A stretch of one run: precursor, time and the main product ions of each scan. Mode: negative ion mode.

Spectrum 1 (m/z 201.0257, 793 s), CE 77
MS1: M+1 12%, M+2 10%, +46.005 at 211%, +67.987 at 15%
-----
57.3702 : 54
58.1538 : 65
59.0140 : 999
71.4044 : 60
105.3097 : 60
119.0803 : 60
130.8052 : 59
157.0356 : 71
-----

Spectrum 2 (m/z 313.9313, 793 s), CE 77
-----
61.9885 : 999
72.6783 : 172
147.2456 : 145
-----

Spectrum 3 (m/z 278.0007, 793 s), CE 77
-----
60.8743 : 811
61.9886 : 999
129.4421 : 886
138.5626 : 712
199.4411 : 765
-----

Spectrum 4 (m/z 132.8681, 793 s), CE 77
-----
71.0140 : 830
115.0040 : 999
132.8679 : 980
-----

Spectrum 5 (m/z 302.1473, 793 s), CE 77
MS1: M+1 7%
-----
74.9578 : 195
78.9591 : 999
173.1047 : 238
231.7343 : 284
-----

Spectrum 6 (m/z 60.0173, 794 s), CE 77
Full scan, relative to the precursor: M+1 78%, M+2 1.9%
-----
60.0173 : 999
-----

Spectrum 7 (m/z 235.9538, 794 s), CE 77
-----
59.0139 : 999
59.5028 : 586
60.7657 : 665
106.5421 : 555
112.7730 : 517
141.2111 : 559
-----

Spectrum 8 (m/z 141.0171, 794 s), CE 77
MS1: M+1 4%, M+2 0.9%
-----
59.0140 : 999
-----

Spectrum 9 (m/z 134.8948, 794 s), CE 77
-----
76.0867 : 16
99.9260 : 110
134.8949 : 999
-----

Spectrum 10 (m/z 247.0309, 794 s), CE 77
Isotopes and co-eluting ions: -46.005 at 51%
-----
63.9125 : 150
64.9526 : 400
77.0108 : 999
90.0325 : 174
124.0106 : 160
124.0199 : 917
203.7688 : 169
209.0830 : 168
218.0952 : 152
-----

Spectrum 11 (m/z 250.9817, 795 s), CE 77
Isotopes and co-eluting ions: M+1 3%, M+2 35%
-----
64.9693 : 940
92.9376 : 961
122.0776 : 999
-----

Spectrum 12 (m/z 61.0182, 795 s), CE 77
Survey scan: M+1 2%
-----
61.0182 : 999
-----

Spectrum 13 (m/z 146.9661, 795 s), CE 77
-----
45.9936 : 32
61.9885 : 999
129.0195 : 47
-----

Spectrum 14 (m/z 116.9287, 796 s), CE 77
-----
66.9842 : 15
73.0295 : 130
99.9260 : 251
116.9287 : 999
-----

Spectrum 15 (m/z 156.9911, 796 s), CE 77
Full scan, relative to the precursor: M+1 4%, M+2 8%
-----
59.0140 : 999
67.9243 : 71
73.9066 : 69
-----

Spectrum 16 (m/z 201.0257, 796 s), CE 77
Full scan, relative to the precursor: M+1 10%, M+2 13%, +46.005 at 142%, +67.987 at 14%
-----
46.3721 : 61
50.6679 : 62
59.0139 : 999
59.7487 : 60
60.2530 : 60
69.6798 : 61
130.4823 : 77
-----

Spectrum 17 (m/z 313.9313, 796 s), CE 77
-----
60.8867 : 193
61.9885 : 999
115.8474 : 168
223.9334 : 203
-----

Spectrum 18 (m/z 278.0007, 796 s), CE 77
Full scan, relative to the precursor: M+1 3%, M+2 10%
-----
59.1033 : 614
61.9887 : 999
63.0227 : 580
67.9708 : 574
-----

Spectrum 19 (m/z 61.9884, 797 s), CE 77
-----
45.9935 : 65
61.9885 : 999
-----

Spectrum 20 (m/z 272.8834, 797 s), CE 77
-----
94.9537 : 55
95.8566 : 58
99.9259 : 364
106.0645 : 55
116.9289 : 999
121.9728 : 59
214.8225 : 61
249.8448 : 56
272.8809 : 61
-----

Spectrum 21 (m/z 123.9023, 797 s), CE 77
-----
63.9093 : 90
67.1129 : 97
123.9023 : 999
-----

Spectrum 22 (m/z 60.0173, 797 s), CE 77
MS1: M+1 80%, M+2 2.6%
-----
60.0173 : 999
-----

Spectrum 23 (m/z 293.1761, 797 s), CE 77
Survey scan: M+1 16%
-----
132.9312 : 73
192.1165 : 106
220.1483 : 502
220.1711 : 90
221.1546 : 999
236.1057 : 498
274.8810 : 102
-----

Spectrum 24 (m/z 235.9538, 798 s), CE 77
-----
59.0141 : 999
61.3485 : 401
81.9845 : 400
117.9117 : 417
133.8137 : 370
163.2857 : 377
-----

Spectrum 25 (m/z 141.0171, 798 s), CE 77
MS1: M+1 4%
-----
59.0139 : 999
-----

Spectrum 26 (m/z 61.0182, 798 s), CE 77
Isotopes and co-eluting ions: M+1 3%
-----
61.0182 : 999
-----

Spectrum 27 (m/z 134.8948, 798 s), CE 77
-----
42.6752 : 19
46.2003 : 16
73.2386 : 17
99.9258 : 108
134.8949 : 999
-----

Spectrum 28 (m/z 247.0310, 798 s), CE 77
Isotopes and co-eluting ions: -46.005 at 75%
-----
64.9528 : 534
77.0110 : 994
124.0201 : 999
158.8314 : 227
-----

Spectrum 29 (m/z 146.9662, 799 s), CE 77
-----
45.9936 : 40
61.9885 : 999
129.0202 : 37
-----

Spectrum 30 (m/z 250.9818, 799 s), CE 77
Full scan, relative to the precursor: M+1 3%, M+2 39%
-----
75.6959 : 892
112.7080 : 876
155.5991 : 999
-----

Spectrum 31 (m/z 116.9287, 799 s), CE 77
-----
65.0555 : 15
73.0296 : 141
79.1012 : 17
99.9259 : 306
116.9288 : 999
-----

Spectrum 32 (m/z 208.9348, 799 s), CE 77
-----
60.3230 : 999
74.7914 : 866
164.7680 : 847
-----

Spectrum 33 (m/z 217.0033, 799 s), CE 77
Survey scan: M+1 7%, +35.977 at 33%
-----
51.3448 : 88
56.8553 : 92
59.0139 : 999
123.9959 : 88
174.9931 : 190
-----

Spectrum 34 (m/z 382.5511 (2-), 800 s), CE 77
-----
134.0477 : 999
293.4127 : 992
-----

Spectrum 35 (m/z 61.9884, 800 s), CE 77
-----
45.9935 : 67
61.9885 : 999
-----

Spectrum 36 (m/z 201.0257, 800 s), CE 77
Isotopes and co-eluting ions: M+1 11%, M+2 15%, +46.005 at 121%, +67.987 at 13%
-----
59.0139 : 999
72.9885 : 64
98.0061 : 68
112.8461 : 58
-----

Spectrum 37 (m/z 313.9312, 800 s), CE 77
-----
61.9885 : 999
175.8091 : 152
243.9125 : 166
275.1017 : 169
-----

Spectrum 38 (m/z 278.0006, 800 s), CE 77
-----
63.9354 : 999
135.6458 : 993
164.9589 : 819
200.3333 : 825
228.8998 : 919
-----

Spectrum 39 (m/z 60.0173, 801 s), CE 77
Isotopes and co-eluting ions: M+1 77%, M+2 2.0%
-----
60.0173 : 999
-----

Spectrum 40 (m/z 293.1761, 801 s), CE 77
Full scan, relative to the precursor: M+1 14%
-----
102.0779 : 65
122.8666 : 65
220.1482 : 450
221.1547 : 999
236.1053 : 543
274.8818 : 93
-----

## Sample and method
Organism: Escherichia coli
Mass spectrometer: Thermo Orbitrap Exploris 240
Preparation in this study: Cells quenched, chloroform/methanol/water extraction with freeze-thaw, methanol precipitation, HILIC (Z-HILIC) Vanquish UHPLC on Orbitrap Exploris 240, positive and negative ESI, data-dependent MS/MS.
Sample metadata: time: 4 h; treatment: untreated growth control; material: bacterial cell pellet; strain: clinical isolate
Title: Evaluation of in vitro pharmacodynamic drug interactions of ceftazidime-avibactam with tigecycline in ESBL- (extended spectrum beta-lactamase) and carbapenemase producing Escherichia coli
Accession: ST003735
